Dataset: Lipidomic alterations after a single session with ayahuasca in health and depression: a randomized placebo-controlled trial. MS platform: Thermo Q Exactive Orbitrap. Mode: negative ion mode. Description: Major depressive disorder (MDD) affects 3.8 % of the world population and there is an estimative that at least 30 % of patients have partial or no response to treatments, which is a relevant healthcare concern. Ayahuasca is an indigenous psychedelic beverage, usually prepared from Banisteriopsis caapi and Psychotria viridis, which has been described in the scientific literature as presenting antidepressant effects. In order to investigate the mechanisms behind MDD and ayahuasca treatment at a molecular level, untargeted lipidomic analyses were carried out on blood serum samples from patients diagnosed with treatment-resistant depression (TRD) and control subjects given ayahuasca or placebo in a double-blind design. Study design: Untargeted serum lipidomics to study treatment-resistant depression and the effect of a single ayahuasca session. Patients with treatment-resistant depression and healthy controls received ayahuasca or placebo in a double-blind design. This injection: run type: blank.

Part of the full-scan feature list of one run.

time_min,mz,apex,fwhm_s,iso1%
2.43,371.1696,6.6e4,14,-
2.44,275.9711,1.0e5,110,-
2.44,493.3384,6.6e4,48,-
2.46,367.8856,7.5e4,19,-
2.47,146.9606,1.5e5,41,-
2.47,572.8052,1.4e5,77,-
2.47,512.8382,1.3e5,75,-
2.47,337.2360,7.1e4,64,-
2.48,113.0608,9.2e4,50,-
2.48,374.9485,7.7e4,5,-
2.49,300.0807,6.8e4,20,-
2.52,231.9434,6.9e4,42,-
2.53,141.0113,2.7e5,8,-
2.53,436.8581,1.0e5,39,-
2.53,227.0924,7.6e4,13,-
2.53,276.9684,7.4e4,36,-
2.56,123.0564,6.5e4,20,-
2.58,357.1917,7.3e4,28,-
2.58,128.0046,6.8e4,13,-
2.59,146.9602,1.6e5,8,-
2.59,141.0613,1.4e5,23,-
2.59,212.9283,7.4e4,30,-
2.59,147.0131,6.7e4,25,-
2.62,448.8459,1.4e5,64,-
2.62,235.9209,9.5e4,26,-
2.62,550.7687,8.7e4,62,-
2.63,140.9735,1.2e5,7,-
2.63,215.1651,6.8e4,29,-
2.63,245.1029,6.7e4,14,-
2.64,141.0111,3.2e5,17,-
2.64,146.9601,1.5e5,9,-
2.64,172.9499,9.6e4,35,-
2.64,125.9000,9.4e4,21,-
2.64,146.9738,7.4e4,27,-
2.65,258.9161,7.2e4,15,-
2.67,412.8243,8.9e4,76,-
2.67,294.9424,8.5e4,66,-
2.67,116.9208,6.6e4,13,-
2.68,290.1690,7.0e4,12,-
2.68,513.8378,6.6e4,10,-
2.70,243.9529,1.1e5,56,-
2.72,146.9601,1.5e5,13,-
2.72,452.2938,7.5e4,19,-
2.73,293.9452,1.1e5,75,-
2.73,470.8278,1.0e5,70,-
2.75,205.1596,3.5e5,5,-
2.75,117.0193,1.1e5,21,-
2.75,431.8350,1.0e5,81,-
2.77,140.9721,1.5e5,51,-
2.77,156.9514,1.1e5,161,-
2.77,306.0264,7.9e4,23,-
2.78,372.8648,2.1e5,65,-
2.78,125.9000,8.8e4,33,-
2.78,339.2901,8.7e4,106,-
2.78,431.3011,7.6e4,13,-
2.78,310.9564,7.2e4,58,-
2.78,112.0016,6.7e4,27,-
2.83,259.1186,7.6e4,52,-
2.83,573.8046,7.1e4,52,-
2.84,314.8732,1.1e5,155,-
2.86,141.0113,2.9e5,14,-
2.86,300.9120,1.1e5,26,-
2.88,141.0613,1.4e5,27,-
2.90,628.7457,9.6e4,30,-
2.90,174.9468,7.1e4,18,-
2.91,352.8568,1.1e5,46,-
2.91,280.2363,7.3e4,26,-
2.91,131.0614,7.0e4,18,-
2.91,172.9514,7.0e4,8,-
2.91,401.2178,6.9e4,50,-
2.93,430.8353,2.5e5,79,-
2.93,417.3220,8.1e4,123,-
2.95,370.9229,7.3e4,3,-
2.96,471.8821,6.7e4,6,-
2.99,290.8834,9.2e4,61,-
3.00,134.8651,7.4e4,46,-
3.01,371.8681,2.7e5,84,-
3.01,444.8635,1.1e5,58,-
3.01,470.2612,7.8e4,28,-
3.01,285.2072,7.0e4,42,-
3.02,312.8987,3.1e5,146,-
3.02,230.9345,8.7e4,70,-
3.02,432.8323,7.6e4,19,-
3.04,508.8123,1.9e5,67,-
3.04,275.9711,9.5e4,29,-
3.04,334.9380,6.9e4,13,-
3.05,139.0230,8.2e4,26,-
3.05,175.0974,7.8e4,55,-
3.06,351.2205,7.8e4,47,-
3.07,393.9039,2.2e5,144,34
3.09,141.0111,2.8e5,21,-
3.09,172.9501,8.3e4,31,-
3.09,410.1619,8.1e4,79,-
3.09,376.9436,7.9e4,79,-
3.09,358.9451,7.7e4,4,-
3.10,543.2841,1.1e5,59,-
3.10,231.0872,7.5e4,79,-
3.10,387.2025,7.2e4,10,-
3.11,147.9701,8.5e4,127,-
3.11,509.8120,8.1e4,10,-
3.11,267.2329,7.6e4,64,-
3.14,366.8857,3.3e5,162,-
3.14,149.0094,7.3e4,24,-
3.15,347.1713,2.1e5,5,-
3.15,155.1076,8.4e4,23,-
3.15,339.1393,8.2e4,4,-
3.15,556.8568,7.0e4,6,-
3.16,337.1425,2.3e5,5,-
3.16,141.0243,1.2e5,19,-
3.16,357.1919,8.0e4,8,-
3.16,426.8528,7.7e4,14,-
3.16,818.5843,7.7e4,22,-
3.16,146.9741,7.1e4,10,-
3.16,357.9743,6.7e4,19,-
3.17,130.9921,1.9e5,15,-
3.17,136.9359,7.9e4,19,-
3.17,331.1765,6.6e4,7,-
3.19,141.0225,3.0e5,32,-
3.19,215.1651,6.9e4,10,-
3.21,165.0192,8.1e4,101,-
3.21,367.8855,7.6e4,33,-
3.21,127.8972,6.6e4,10,-
3.22,256.9193,1.6e5,167,-
3.22,146.9598,1.6e5,33,-
3.22,396.1460,8.5e4,16,-
3.22,348.2753,8.4e4,18,-
3.22,212.9284,7.0e4,10,-
3.22,415.2337,6.9e4,6,-
3.22,431.2281,6.8e4,8,-
3.22,416.9759,6.7e4,4,-
3.23,139.0764,6.9e4,11,-
3.25,317.1603,9.1e4,15,-
3.25,471.8825,7.7e4,21,-
3.25,230.0280,6.5e4,12,-
3.26,217.1080,7.4e4,39,-
3.26,318.0364,6.9e4,16,-
3.26,251.1481,6.8e4,13,-
3.28,538.9982,2.1e5,31,-
3.28,216.9876,1.5e5,14,-
3.28,271.9256,8.4e4,7,-
3.28,574.9653,8.2e4,6,-
3.30,231.9433,7.5e4,5,-
3.30,231.0871,6.7e4,7,-
3.31,408.8695,1.4e5,65,-
3.31,493.3386,9.6e4,21,-
3.31,127.0764,7.8e4,21,-
3.32,382.0124,1.4e5,30,-
3.32,187.0611,6.7e4,44,-
3.33,209.9341,2.4e5,170,-
3.33,217.0895,1.7e5,18,-
3.33,146.9603,1.6e5,18,-
3.33,142.9097,1.1e5,35,-
3.33,122.0328,9.6e4,71,-
3.33,132.9234,7.2e4,5,-
3.33,245.1030,6.8e4,7,-
3.36,125.9002,1.1e5,7,-
3.36,376.9966,9.2e4,6,-
3.37,406.9360,1.1e5,119,-
3.37,216.9826,9.2e4,8,-
3.37,146.9182,8.9e4,89,-
3.37,274.9621,8.1e4,29,-
3.37,217.1078,7.6e4,5,-
3.37,112.0015,7.1e4,15,-
3.38,147.9699,7.1e4,12,-
3.38,259.1187,6.7e4,5,-
3.39,217.0131,3.8e5,36,-
3.39,519.2791,8.5e4,57,-
3.41,375.9955,3.9e5,27,-
3.41,348.8754,2.2e5,99,-
3.41,203.9907,2.0e5,55,-
3.41,424.8561,1.6e5,20,-
3.41,396.9816,1.6e5,20,-
3.41,428.9148,1.4e5,37,-
3.41,188.0103,1.3e5,18,-
3.41,229.1442,8.4e4,73,-
3.41,122.0247,7.9e4,13,-
3.41,139.0230,7.3e4,7,-
3.42,330.9469,1.9e5,34,-
3.42,442.9794,1.5e5,40,-
3.42,470.2855,1.1e5,6,-
3.42,159.0148,1.1e5,24,-
3.42,206.9803,8.6e4,40,-
3.43,216.9177,2.2e5,13,-
3.43,395.9825,1.2e5,15,-
3.43,276.9312,1.0e5,68,-
3.43,550.8397,7.0e4,25,-
3.43,412.9371,6.9e4,23,-
3.43,214.8329,6.6e4,7,-
3.44,379.0036,3.1e5,13,37
3.44,476.9844,3.1e5,19,-
3.44,532.9812,2.0e5,31,-
3.44,157.0355,1.7e5,17,-
3.44,219.9990,1.2e5,34,-
3.44,211.9312,1.1e5,98,-
3.44,309.0317,1.0e5,20,-
3.44,478.9834,1.0e5,10,-
3.44,300.0807,9.8e4,40,-
3.44,472.9166,9.7e4,17,-
3.44,163.0400,9.2e4,66,-
3.44,271.1188,9.2e4,122,-
